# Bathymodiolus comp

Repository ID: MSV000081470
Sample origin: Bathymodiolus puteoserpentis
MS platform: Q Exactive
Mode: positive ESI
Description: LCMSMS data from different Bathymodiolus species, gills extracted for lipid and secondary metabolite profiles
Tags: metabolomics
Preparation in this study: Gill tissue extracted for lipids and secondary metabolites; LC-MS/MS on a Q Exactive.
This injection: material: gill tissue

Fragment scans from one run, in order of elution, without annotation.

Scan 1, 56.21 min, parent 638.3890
{"mzs": [90.9770, 121.1014, 250.2531, 262.2529, 263.2560, 264.2606, 280.2624, 281.2673, 354.2094, 355.2117, 500.4819], "intensities": [3, 3, 7, 100, 24, 3, 12, 3, 11, 15, 4]}

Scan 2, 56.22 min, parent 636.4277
{"mzs": [67.0548, 250.2525, 262.2530, 263.2563, 280.2633, 304.1729, 328.1935, 353.2135, 354.2088, 355.2114, 372.2213, 542.4013, 560.4124, 561.4125, 572.4115, 588.3723, 590.4218], "intensities": [3, 8, 100, 15, 12, 2, 11, 2, 68, 8, 4, 3, 14, 3, 3, 2, 3]}

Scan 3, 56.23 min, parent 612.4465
{"mzs": [59.0500, 89.0603, 91.0580, 264.2686, 265.2721, 350.2191, 368.2275, 376.2313, 380.2268, 393.2487, 394.2433, 395.2459, 433.8075, 470.4734], "intensities": [6, 2, 2, 100, 11, 11, 6, 11, 14, 7, 92, 9, 2, 5]}

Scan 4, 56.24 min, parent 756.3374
{"mzs": [86.0971, 125.0000, 184.0735, 185.0771, 186.0781, 312.1674, 360.1870, 362.1832, 364.1819, 378.1996, 474.1181, 490.1150, 492.1285, 634.3156, 652.3275, 669.3454, 670.3364, 680.3212], "intensities": [6, 2, 100, 16, 3, 3, 3, 2, 2, 2, 11, 3, 6, 3, 3, 2, 8, 9]}

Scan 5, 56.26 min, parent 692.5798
{"mzs": [59.0499, 90.9774, 101.0600, 125.1075, 133.0870, 146.9818, 157.0837, 184.0736, 262.2525, 512.8421, 558.4850, 559.4874], "intensities": [5, 6, 4, 3, 4, 8, 38, 14, 5, 4, 100, 15]}

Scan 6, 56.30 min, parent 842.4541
{"mzs": [71.0737, 81.0706, 83.0861, 86.0970, 104.1073, 125.0002, 146.9819, 163.0161, 181.0264, 184.0742, 249.9987, 251.9983, 293.9906, 295.9872, 311.9999, 313.9986, 415.2279, 417.2378, 418.2448, 474.2958, 476.3136, 477.3167, 478.3210, 483.1520, 542.2296, 544.2383, 547.4734, 558.4872, 559.4869, 560.4970, 796.4471], "intensities": [2, 3, 2, 52, 3, 6, 2, 8, 3, 5, 2, 11, 3, 17, 2, 5, 3, 19, 6, 3, 100, 33, 9, 6, 3, 5, 3, 14, 3, 2, 5]}

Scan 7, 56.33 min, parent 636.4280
{"mzs": [90.9772, 250.2529, 262.2530, 263.2567, 280.2635, 328.1935, 354.2090, 355.2120, 372.2208, 560.4161, 572.4123, 590.4203], "intensities": [2, 7, 100, 15, 15, 10, 64, 6, 2, 10, 3, 3]}

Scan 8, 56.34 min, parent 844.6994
{"mzs": [86.0971, 146.9818, 309.2043, 476.3150, 477.3195, 478.3205, 558.4857, 559.4890, 593.4548], "intensities": [10, 6, 5, 8, 3, 3, 100, 18, 7]}

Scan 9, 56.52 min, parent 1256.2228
{"mzs": [90.9772, 104.1073, 146.9815, 184.0735, 440.7714, 442.7644, 444.7646, 501.8405, 517.8547, 518.8546, 519.8513, 520.8511, 521.8488, 544.6803, 572.6746, 594.7579, 595.7609, 596.6871, 598.6865, 611.7740, 612.7770, 613.7727, 614.7747, 616.6910, 629.7599, 637.7560, 638.7548, 639.7521, 640.7537, 655.7679, 656.7642, 657.7633, 658.7617], "intensities": [3, 4, 3, 7, 2, 7, 3, 3, 20, 6, 38, 8, 36, 4, 14, 2, 2, 2, 7, 25, 23, 100, 8, 2, 2, 29, 19, 94, 13, 11, 9, 48, 3]}

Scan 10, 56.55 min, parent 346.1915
{"mzs": [57.0705, 67.0549, 69.0705, 71.0862, 81.0705, 83.0860, 90.9770, 95.0862, 97.1016, 98.9844, 109.1015, 210.8732, 212.8714, 229.1039, 255.1561, 256.1595, 266.2480, 270.8761, 272.8724, 273.1680, 274.8721, 281.3420, 284.2584, 285.2618, 287.1459, 336.8021, 338.8025, 343.1625, 346.1924], "intensities": [4, 3, 4, 3, 5, 3, 3, 5, 4, 3, 3, 5, 5, 4, 7, 2, 12, 5, 4, 6, 7, 2, 100, 28, 8, 3, 5, 4, 38]}

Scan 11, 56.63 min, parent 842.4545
{"mzs": [69.0707, 86.0970, 87.1003, 90.9772, 104.1074, 125.0002, 146.9818, 163.0157, 181.0257, 184.0739, 249.9988, 251.9967, 293.9900, 294.9914, 295.9875, 313.9987, 415.2211, 417.2396, 418.2430, 476.3139, 477.3166, 478.3192, 483.1496, 542.2304, 544.2423, 547.4731, 558.4857, 559.4888, 588.2292, 796.4487], "intensities": [2, 48, 3, 3, 3, 2, 2, 8, 3, 6, 6, 11, 8, 3, 16, 7, 3, 23, 3, 100, 30, 6, 6, 3, 6, 3, 8, 3, 2, 3]}

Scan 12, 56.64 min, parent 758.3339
{"mzs": [59.0499, 81.0704, 86.0970, 90.9776, 101.0600, 184.0735, 185.0771, 186.0777, 314.1641, 316.1620, 362.1852, 363.1872, 364.1831, 380.1939, 382.1926, 475.1212, 476.1185, 491.1122, 492.1186, 493.1322, 494.1279, 510.1184, 552.3890, 553.3883, 558.4859, 568.3890, 569.3931, 570.3842, 636.3159, 653.3265, 654.3273, 671.3384, 672.3337, 678.1755, 681.3227, 682.3195], "intensities": [4, 5, 10, 4, 4, 100, 25, 21, 6, 11, 15, 5, 18, 11, 4, 6, 31, 3, 4, 5, 16, 4, 6, 4, 5, 5, 3, 3, 10, 6, 11, 13, 29, 3, 6, 30]}

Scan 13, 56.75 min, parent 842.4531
{"mzs": [81.0705, 86.0969, 87.1001, 90.9773, 104.1074, 125.0000, 146.9811, 163.0150, 181.0259, 184.0733, 249.9995, 251.9985, 293.9888, 294.9915, 295.9875, 311.9998, 313.9989, 415.2256, 417.2393, 418.2425, 476.3137, 477.3177, 478.3207, 483.1504, 542.2211, 544.2391, 547.4697, 558.4859, 588.2299], "intensities": [2, 57, 3, 2, 2, 6, 2, 10, 7, 3, 2, 12, 6, 3, 17, 3, 5, 3, 20, 6, 100, 37, 7, 3, 5, 3, 3, 5, 3]}

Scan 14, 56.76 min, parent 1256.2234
{"mzs": [104.1072, 146.9819, 440.7706, 442.7680, 444.7639, 501.8385, 503.8356, 515.8571, 517.8544, 518.8555, 519.8522, 520.8524, 521.8501, 544.6793, 570.6754, 572.6747, 598.6882, 611.7739, 612.7764, 613.7733, 614.7727, 629.7708, 637.7546, 638.7570, 639.7520, 640.7522, 655.7632, 656.7650, 657.7632], "intensities": [3, 5, 4, 6, 6, 4, 2, 3, 20, 8, 39, 10, 30, 4, 6, 12, 7, 25, 21, 93, 11, 5, 26, 21, 100, 11, 10, 11, 48]}

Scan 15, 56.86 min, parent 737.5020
{"mzs": [59.0501, 60.0820, 67.0549, 81.0702, 86.0970, 90.9771, 146.9819, 184.0734, 674.9744, 737.5038], "intensities": [2, 2, 2, 2, 8, 8, 8, 73, 2, 100]}

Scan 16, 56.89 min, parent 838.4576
{"mzs": [71.0736, 86.0970, 104.1073, 124.9997, 163.0158, 181.0262, 184.0738, 248.0029, 291.9919, 310.0023, 317.1460, 417.2404, 476.3137, 477.3162, 479.1530, 538.2242, 540.2485, 547.4733, 558.4842, 559.4891, 584.2344], "intensities": [3, 45, 5, 4, 5, 4, 4, 15, 22, 7, 4, 19, 100, 13, 7, 5, 5, 4, 5, 11, 4]}

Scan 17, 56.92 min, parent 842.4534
{"mzs": [81.0705, 86.0969, 87.1004, 90.9771, 104.1073, 125.0003, 146.9816, 163.0159, 184.0737, 250.0005, 251.9974, 293.9886, 294.9911, 295.9879, 313.9991, 415.2239, 417.2394, 418.2447, 476.3137, 477.3168, 478.3200, 483.1523, 504.2087, 542.2259, 544.2381, 558.4819, 588.2294, 796.4466], "intensities": [2, 57, 3, 2, 3, 3, 2, 7, 3, 3, 10, 6, 5, 17, 7, 3, 20, 7, 100, 35, 7, 6, 2, 2, 3, 2, 3, 2]}

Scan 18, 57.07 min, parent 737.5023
{"mzs": [56.8995, 59.0497, 86.0971, 90.9772, 95.0861, 100.0313, 104.1075, 146.9816, 184.0735, 262.2514, 325.2133, 327.9106, 354.8330, 458.1272, 468.7540, 682.6544, 737.5037], "intensities": [2, 2, 7, 5, 3, 2, 2, 7, 57, 2, 2, 2, 3, 2, 2, 2, 100]}

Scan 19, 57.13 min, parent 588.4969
{"mzs": [59.0501, 69.0710, 87.0448, 90.9771, 139.0164, 254.9168, 302.1434, 588.4963], "intensities": [8, 2, 2, 11, 3, 2, 2, 100]}

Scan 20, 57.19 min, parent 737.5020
{"mzs": [86.0971, 90.9773, 146.9820, 168.0778, 177.9415, 184.0736, 223.0480, 403.8616, 626.0554, 737.5036], "intensities": [4, 7, 3, 2, 1, 45, 1, 2, 2, 100]}

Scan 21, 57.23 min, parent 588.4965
{"mzs": [59.0499, 81.0710, 90.9770, 139.0154, 165.1109, 254.9144, 314.8818, 464.7077, 560.5310, 588.4944], "intensities": [3, 2, 1, 5, 1, 2, 1, 1, 2, 100]}

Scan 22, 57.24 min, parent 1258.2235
{"mzs": [90.9773, 104.1073, 146.9815, 158.9651, 288.9213, 442.7668, 444.7716, 446.7665, 501.8398, 517.8537, 518.8567, 519.8514, 520.8522, 521.8488, 522.8512, 523.8456, 546.6777, 574.6693, 600.6859, 612.7881, 613.7728, 614.7740, 615.7708, 616.7689, 617.7024, 618.6940, 637.7527, 638.7625, 639.7532, 640.7535, 641.7499, 642.7500, 657.7644, 658.7629, 659.7597, 660.7532], "intensities": [4, 4, 3, 3, 2, 7, 3, 3, 3, 4, 8, 33, 4, 42, 11, 23, 3, 12, 6, 3, 39, 31, 99, 7, 3, 3, 2, 3, 35, 34, 100, 9, 16, 12, 47, 2]}

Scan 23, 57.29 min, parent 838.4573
{"mzs": [86.0970, 90.9772, 104.1074, 163.0157, 181.0262, 184.0738, 248.0023, 291.9919, 310.0039, 317.1458, 415.2225, 417.2404, 476.3138, 477.3190, 479.1557, 538.2270, 540.2432, 547.4734, 558.4849, 559.4895], "intensities": [44, 4, 4, 6, 2, 5, 13, 21, 7, 4, 2, 23, 100, 12, 7, 5, 6, 4, 2, 8]}

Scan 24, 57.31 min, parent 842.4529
{"mzs": [67.0549, 86.0970, 95.0862, 104.1076, 125.0000, 163.0159, 181.0268, 184.0742, 249.9986, 251.0026, 251.9991, 293.9902, 295.9879, 311.9998, 313.9988, 417.2405, 418.2398, 476.3140, 476.3824, 477.3183, 478.3192, 483.1498, 542.2242, 547.4788], "intensities": [2, 47, 3, 2, 4, 4, 2, 3, 6, 3, 11, 8, 18, 2, 3, 23, 7, 100, 4, 28, 4, 4, 7, 2]}

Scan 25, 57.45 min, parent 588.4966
{"mzs": [59.0498, 66.9565, 79.0149, 90.9772, 98.9851, 176.9053, 186.7810, 254.9169, 294.8693, 495.1136, 519.9437, 545.4450, 588.4957], "intensities": [4, 17, 2, 4, 3, 2, 2, 3, 2, 3, 3, 2, 100]}

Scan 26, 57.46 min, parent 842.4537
{"mzs": [81.0707, 86.0969, 87.1003, 90.9771, 97.1014, 104.1074, 109.1017, 121.1018, 124.9997, 163.0155, 184.0729, 204.1289, 230.0692, 232.9401, 251.9985, 293.9889, 295.9880, 313.9979, 347.7348, 415.2201, 417.2411, 476.3135, 477.3178, 483.1389, 542.2226, 544.2349, 558.4918, 737.3749], "intensities": [2, 47, 3, 4, 3, 4, 2, 2, 3, 5, 3, 2, 2, 2, 10, 11, 15, 8, 2, 3, 19, 100, 30, 3, 2, 3, 3, 3]}

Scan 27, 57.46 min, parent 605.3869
{"mzs": [90.9771, 131.8812, 262.2542, 358.2783, 364.7790, 390.3463, 556.4575, 557.4603, 568.4561, 586.4678, 587.4641, 605.3882], "intensities": [5, 1, 4, 2, 1, 1, 2, 2, 1, 5, 2, 100]}

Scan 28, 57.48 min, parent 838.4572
{"mzs": [86.0970, 104.1078, 124.9999, 163.0158, 184.0732, 248.0024, 291.9918, 310.0028, 317.1440, 417.2396, 476.3136, 477.3189, 479.1529, 538.2274, 540.2401, 547.4688, 558.4896, 559.4915, 584.2336, 792.4538], "intensities": [46, 3, 4, 6, 2, 15, 19, 10, 2, 20, 100, 11, 7, 5, 3, 2, 3, 8, 3, 3]}

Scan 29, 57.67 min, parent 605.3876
{"mzs": [62.8999, 66.9740, 66.9779, 90.9771, 103.9693, 189.8226, 226.7657, 262.2524, 359.2823, 410.7961, 525.3087, 546.4681, 568.4561, 587.4722, 605.3887], "intensities": [1, 4, 5, 4, 1, 1, 1, 1, 1, 1, 1, 2, 2, 2, 100]}

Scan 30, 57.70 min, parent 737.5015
{"mzs": [54.9797, 59.0499, 80.9482, 90.9773, 129.0570, 184.0734, 310.8929, 328.7498, 331.6607, 347.6743, 558.4868, 617.7521, 737.5035], "intensities": [2, 4, 3, 9, 2, 36, 2, 2, 2, 2, 2, 2, 100]}
